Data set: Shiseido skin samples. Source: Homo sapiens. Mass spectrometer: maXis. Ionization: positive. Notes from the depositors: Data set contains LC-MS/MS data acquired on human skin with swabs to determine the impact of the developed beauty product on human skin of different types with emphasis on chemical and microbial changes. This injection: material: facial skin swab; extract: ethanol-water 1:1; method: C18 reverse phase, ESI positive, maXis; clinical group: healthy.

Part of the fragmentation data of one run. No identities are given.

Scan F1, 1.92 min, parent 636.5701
**>25%** 176.067 381.144 406.868
**5-25%** 138.064 219.050 337.124 351.129 352.134 352.173 361.946 380.798 388.686 390.802 391.141 416.170 425.191 438.945 480.926 484.662 520.168 541.114 546.886 600.933 606.307
**<5%** 176.146 305.040

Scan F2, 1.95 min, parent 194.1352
**>25%** 137.017 158.969 165.999 176.984
**5-25%** 173.097 174.970
**<5%** 116.972

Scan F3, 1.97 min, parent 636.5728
**>25%** 176.070
**5-25%** 154.055 161.996 307.111 351.136 352.122 388.067 422.915 437.361 452.420 465.325 488.686 503.294 506.156 542.759 564.921 577.743 590.890 597.740
**<5%** 420.902 475.264 519.164 590.756 618.182

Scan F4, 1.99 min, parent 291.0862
**>25%** 123.041 139.040 147.045 165.053 207.068 291.083
**5-25%** 109.066 111.011 124.052 141.037 147.100 151.041 153.042 153.052 169.052 176.937 190.053 209.075 213.057 215.069 254.917 262.036 272.948 273.076 275.040 282.086 289.133 289.163

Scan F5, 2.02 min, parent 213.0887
**>25%** 213.089
**5-25%** 132.043 143.998 148.052 153.063 154.054 160.052 160.990 169.066 191.085 194.986
**<5%** 151.046 196.921

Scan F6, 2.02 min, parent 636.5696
**>25%** 176.069
**5-25%** 154.057 178.067 307.103 351.130 407.098 427.886 549.208 557.939 600.033
**<5%** 263.130 264.099 350.969 351.167 384.178 414.831 416.067 422.067 441.199 489.021 531.256 536.868 574.036 588.806

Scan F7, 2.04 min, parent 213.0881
**>25%** 213.087
**5-25%** 139.038 145.050 153.958 160.056 160.988 169.062 171.151 182.073 183.068 191.076 192.037 192.997 196.064 197.012
**<5%** 163.037 169.801 178.993 184.994 193.039 201.042 202.038

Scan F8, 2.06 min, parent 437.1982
**>25%** 437.200
**<5%** 163.059 204.083 210.107 221.097 236.080 242.004 260.015 261.107 263.072 264.073 284.145 291.079 302.149 330.095 359.204 363.966 364.070 390.773 393.050 402.653 405.174 406.173 407.149 411.051 431.193

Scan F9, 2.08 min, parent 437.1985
**>25%** 437.200
**<5%** 87.100 129.101 167.072 205.099 208.147 233.075 239.917 319.202 324.111 340.037 340.168 351.126 369.266 377.157 378.202 396.225 396.841 402.909 405.180 407.202 412.038 433.149 435.007

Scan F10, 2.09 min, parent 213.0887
**>25%** 213.090
**5-25%** 154.058 160.057 191.078
**<5%** 86.020 104.033 125.039 132.040 138.045 139.047 143.995 145.047 161.056 162.004 164.009 169.062 176.023 179.009 181.036 182.075 183.027 193.035 193.985 203.074 205.043 209.009 211.018

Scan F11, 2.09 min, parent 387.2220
**>25%** 101.060 351.134 387.223
**5-25%** 119.068 133.088 145.084 163.099 181.103 189.109 207.125 208.125 219.128 225.135 237.141 263.156 321.858 325.183
**<5%** 89.058 139.070 145.115 175.097 190.114 191.130 226.139 307.114 352.137 372.156 385.088

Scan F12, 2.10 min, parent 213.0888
**>25%** 213.088
**5-25%** 138.050 160.056 182.072 191.079
**<5%** 112.991 132.041 147.051 167.064 167.118 175.025 175.110 188.951 189.039 189.061 193.044 197.012 207.055 209.031

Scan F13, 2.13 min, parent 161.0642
**>25%** 126.044 161.064
**5-25%** 84.961 102.967 120.981 139.051 141.956 143.998 148.059

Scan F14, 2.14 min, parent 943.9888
**>25%** 943.996
**5-25%** 541.982 661.956 689.875 694.672 703.823 725.005 788.365 816.443 885.973
**<5%** 176.122 181.084 313.141 417.027 518.868 520.415 586.905 597.158 677.956 686.415 752.412 753.207 769.201 774.527 800.479 836.744 850.395 931.447

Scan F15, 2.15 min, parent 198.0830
**>25%** 198.083
**5-25%** 154.056 176.071
**<5%** 124.050 137.012 138.963 145.016 145.052 154.133 155.061 156.976 159.911 163.028 167.065 171.030 174.982 176.982 177.073 177.149 178.066 179.935 179.992 180.948 185.960 187.023 189.049

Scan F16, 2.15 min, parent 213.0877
**>25%** 213.088
**5-25%** 145.050 160.058 163.029 182.069 191.074 192.076 193.036
**<5%** 100.989 101.059 119.038 135.076 136.073 138.043 146.039 154.055 160.193 161.048 167.062 168.068 181.042 184.047 188.971 189.039 193.067 194.949 195.126 197.133

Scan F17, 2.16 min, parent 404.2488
**>25%** 387.223
**5-25%** 164.097 225.134 388.221 402.211
**<5%** 86.096 101.062 101.081 145.083 145.111 177.031 189.116 198.084 213.087 230.835 264.089 325.192 336.144 343.203 346.899 352.931 363.410 369.220 371.422 387.164 387.290 389.186 402.171

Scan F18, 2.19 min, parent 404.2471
**>25%** 198.083 387.219
**5-25%** 123.116 133.088 154.060 157.115 158.100 171.060 173.093 183.113 185.080 202.113 207.133 224.889 248.043 253.084 267.160 281.886 295.025 302.189 333.863 338.914 340.202 352.931 358.853 359.174 388.227 402.210

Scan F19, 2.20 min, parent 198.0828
**>25%** 198.083
**5-25%** 154.057 176.070
**<5%** 100.990 117.044 132.045 141.051 145.015 163.025 167.065 174.984 175.026 177.071 181.039 189.048

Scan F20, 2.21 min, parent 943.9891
**>25%** 216.115 369.115 399.135 469.141 472.206 515.073 517.132 552.153 579.465 630.000 648.248 661.696 677.975 693.334 759.123 761.864 767.150 791.430 818.084 838.156 844.440 845.977 856.363 859.184 869.687
**5-25%** 583.797 685.612 697.013

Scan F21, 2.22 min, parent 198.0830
**>25%** 198.083
**5-25%** 145.051 154.058 176.070
**<5%** 100.992 110.028 119.037 137.016 141.048 143.001 146.052 155.062 157.015 163.027 167.065 174.985 175.028 177.074 181.037 181.084 182.080 189.045

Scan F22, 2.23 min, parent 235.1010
**>25%** 235.103
**5-25%** 182.069 213.090 219.052
**<5%** 138.041 151.051 160.055 167.062 168.054 172.081 175.027 177.087 181.017 181.042 191.081 216.937 217.157 225.064 228.155 231.088

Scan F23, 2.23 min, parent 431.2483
**>25%** 395.154 431.249
**5-25%** 101.061 133.087 145.087 195.128 207.122 219.127 225.142 228.129 269.164 325.190 387.224 396.162
**<5%** 89.057 90.065 119.070 125.063 134.093 217.064 251.102 260.128 263.074 263.152 378.711 397.173 412.933 413.234

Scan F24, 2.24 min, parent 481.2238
**>25%** 481.225
**<5%** 170.086 179.069 185.082 194.059 197.080 208.102 209.080 227.092 241.074 281.100 293.114 329.125 365.079 387.169 421.203 449.204 450.206 478.258

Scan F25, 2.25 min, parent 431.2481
**>25%** 431.250
**5-25%** 101.060 133.087 163.095 181.106 189.109 195.127 207.124 395.164
**<5%** 99.044 119.068 135.120 139.080 145.085 146.088 161.083 182.093 194.084 200.136 219.123 225.138 228.130 269.156 271.995 325.184 343.204 387.227 429.247

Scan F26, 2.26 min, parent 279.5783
**>25%** 185.079 268.071 277.073
**5-25%** 110.073 110.975 116.984 146.021 153.060 155.008 166.960 168.073 169.053 176.019 176.988 195.909 198.056 202.027 208.032 219.013 223.049 233.150 245.895 246.061 267.013 268.040 270.069 275.103 275.948

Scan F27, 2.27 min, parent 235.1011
**>25%** 235.102
**5-25%** 160.058 182.072 213.090
**<5%** 104.030 112.990 141.047 147.050 151.049 154.058 160.089 161.064 163.029 167.065 169.064 177.020 177.083 183.071 184.065 189.043 191.078 198.073 204.081 212.958 216.942 216.984 219.052 225.060

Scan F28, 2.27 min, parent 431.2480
**>25%** 431.249
**5-25%** 101.060 133.089 145.086 189.113 207.124 263.150 269.156 325.188 395.161
**<5%** 89.063 107.075 131.072 151.098 163.092 177.113 195.121 219.117 225.132 227.131 239.036 251.149 281.162 307.172 313.187 332.950 380.140 387.224

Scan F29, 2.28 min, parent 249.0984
**>25%** 249.099
**5-25%** 113.038 145.018 158.041 160.059 165.050 181.033 207.055 209.963 210.063 217.037 219.103 225.068 227.086 233.085
**<5%** 125.033 131.035 134.041 152.986 153.051 163.050 172.070 183.059 195.098 206.123 207.078 216.100 238.074

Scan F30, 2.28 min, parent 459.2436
**>25%** 171.064 197.080 215.091 259.116 303.145 427.212
**5-25%** 97.027 109.027 125.061 129.056 141.054 143.076 151.095 153.056 155.061 185.078 195.120 216.096 229.105 247.132 260.117 261.132 304.149 321.161 347.161 365.178 456.235 459.238

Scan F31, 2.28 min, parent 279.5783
**>25%** 185.081 223.060 259.064 268.071 277.072
**5-25%** 97.028 115.047 129.101 140.071 143.005 153.037 167.070 177.027 178.051 181.009 184.076 186.085 189.005 205.081 208.057 217.055 219.013 227.885 232.059 234.103 237.053 260.076 271.012

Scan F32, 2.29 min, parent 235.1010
**>25%** 182.070 235.103
**5-25%** 160.057 167.065 204.082
**<5%** 100.994 101.059 111.078 119.036 132.045 145.013 146.056 154.052 171.033 175.032 176.068 177.090 189.030 189.074 191.078 193.040 198.930 201.044 205.035 205.063 213.086 219.056

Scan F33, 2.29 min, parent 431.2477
**>25%** 431.249
**5-25%** 101.061 133.085 145.088 189.113 281.155
**<5%** 99.048 119.071 157.085 163.097 177.111 195.125 201.120 207.124 208.124 219.125 225.132 251.145 264.087 269.160 313.189 325.180 325.217 338.097 339.088 347.165 395.154 424.899

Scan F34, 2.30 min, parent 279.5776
**>25%** 170.057 185.083 196.047 232.052 236.898 244.059 251.119 259.068 268.067 277.083
**5-25%** 112.989 147.078 154.124 155.080 183.063 192.052 195.062 209.132 210.907 229.000 237.030 246.879 263.059 277.041
**<5%** 220.016

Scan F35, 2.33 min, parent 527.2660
**>25%** 527.268
**5-25%** 525.252
**<5%** 98.110 173.132 211.079 227.086 233.067 237.074 247.090 260.971 269.049 291.121 311.168 348.150 365.105 365.185 428.849 453.021 461.176 467.091 477.747 490.763 496.911 498.493 508.009 511.208 512.708 523.567

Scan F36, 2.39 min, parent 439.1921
**>25%** 439.192
**5-25%** 231.056 395.156 401.090 437.200
**<5%** 108.958 128.106 219.053 226.035 233.162 260.878 263.073 268.051 276.173 277.096 278.935 287.081 305.087 307.099 343.095 359.146 371.058 379.242 382.909 394.205 402.855 404.417 417.221

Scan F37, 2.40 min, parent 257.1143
**>25%** 257.115
**5-25%** 160.058 167.065 182.070 204.084 226.095 235.101
**<5%** 75.061 86.088 120.035 141.050 145.046 154.059 165.066 166.073 175.030 189.081 190.083 198.087 210.145 211.088 213.084 219.053 237.068 238.162 247.090 248.111 249.063

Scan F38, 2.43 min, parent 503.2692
**>25%** 215.091 303.144 347.169
**5-25%** 97.029 109.028 125.057 133.087 151.099 153.055 154.058 171.066 195.125 197.080 217.106 241.101 259.118 260.118 304.144 321.152 322.163 348.172 349.185 443.145 471.244 500.263
**<5%** 304.255 366.186 472.249

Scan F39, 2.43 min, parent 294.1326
**>25%** 294.131
**5-25%** 160.056 182.069 197.075 204.081 219.087 226.093 241.103 263.114 283.080
**<5%** 145.051 149.132 151.051 171.125 173.059 193.000 207.050 219.049 246.908 251.052 251.109 253.042 257.068 270.109 271.047 276.088 277.139 285.154

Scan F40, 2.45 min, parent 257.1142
**>25%** 167.063 182.071 257.116
**5-25%** 145.050 160.056 189.079 204.084
**<5%** 77.038 99.043 100.045 123.074 123.116 144.082 154.055 158.113 162.073 165.094 173.060 189.038 210.146 217.943 226.096 226.177 235.102 238.117 246.785 247.268 251.078

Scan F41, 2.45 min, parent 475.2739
**>25%** 133.086 475.275
**5-25%** 101.063 145.088 189.111 207.120 313.182
**<5%** 89.058 90.065 129.054 134.092 157.088 163.098 164.099 177.116 191.072 195.139 229.118 246.107 269.164 299.147 323.938 343.191 350.118 396.308 416.132 458.452 469.140

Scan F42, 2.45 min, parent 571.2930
**>25%** 569.276 571.294

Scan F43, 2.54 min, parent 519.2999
**>25%** 519.304
**5-25%** 133.086 145.087 177.113 313.185 507.496
**<5%** 119.070 153.050 163.096 189.109 195.124 197.079 207.137 229.922 251.146 252.147 273.130 283.180 286.160 293.130 319.927 325.186 334.114 357.222 457.212 483.220 501.300 516.270

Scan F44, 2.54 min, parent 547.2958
**>25%** 133.085 153.055 197.080 215.092 241.112 259.118 303.142 347.169 391.193
**5-25%** 109.028 115.972 141.050 151.101 171.063 195.125 239.150 275.038 285.133 304.159 305.164 329.163 348.168 365.183 367.105 392.205 515.275 516.276 544.289

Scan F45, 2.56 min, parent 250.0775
**>25%** 107.051 193.064 250.077
**5-25%** 85.034 97.030 98.977 101.005 108.052 109.054 115.039 133.049 163.011 170.996 173.061 182.999 184.055 185.040 187.045 201.008 202.006 219.018 223.060 231.032 233.936 234.946 237.026 237.054
**<5%** 189.006

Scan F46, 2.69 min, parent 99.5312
**>25%** 97.008

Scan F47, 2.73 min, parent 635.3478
**>25%** 133.087 241.106 259.118 303.146 347.170 391.194 435.223
**5-25%** 97.026 109.027 131.071 153.056 177.111 195.122 197.082 215.090 239.145 260.119 285.133 304.150 305.155 329.163 345.164 348.172 392.205 436.229 479.251 603.325 604.318

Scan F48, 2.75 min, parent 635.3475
**>25%** 153.054 259.118 303.143 347.169 391.196 435.217 603.318
**5-25%** 109.028 133.084 141.055 177.115 185.079 195.122 197.080 215.091 237.134 239.149 241.105 285.135 304.147 348.175 349.179 359.165 392.201 604.318
**<5%** 171.061 241.150 283.176

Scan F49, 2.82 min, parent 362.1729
**>25%** 362.174
**5-25%** 89.061 109.028 133.085 153.056 197.080 239.150 303.145 347.175 359.664 360.168 360.668
**<5%** 131.072 173.079 175.094 177.120 193.059 195.124 219.087 241.106 259.114 261.134 262.133 283.175 318.109 327.204 329.159 344.154

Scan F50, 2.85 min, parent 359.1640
**>25%** 359.164
**5-25%** 89.060 133.085 233.069 251.081 305.155 343.154
**<5%** 145.022 153.056 160.058 161.055 173.080 179.067 181.042 188.073 189.044 207.054 217.111 223.094 241.108 271.111 277.101 283.871 285.136 321.121 337.659 338.153 347.174

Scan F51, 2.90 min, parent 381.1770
**>25%** 381.178
**5-25%** 182.068 210.080 217.103 233.072 251.081 261.133 365.167
**<5%** 109.029 129.052 133.085 153.058 173.076 179.069 185.083 189.045 195.125 207.054 237.087 277.103 278.095 303.148 305.161 306.167 321.121 347.172 349.180 366.174
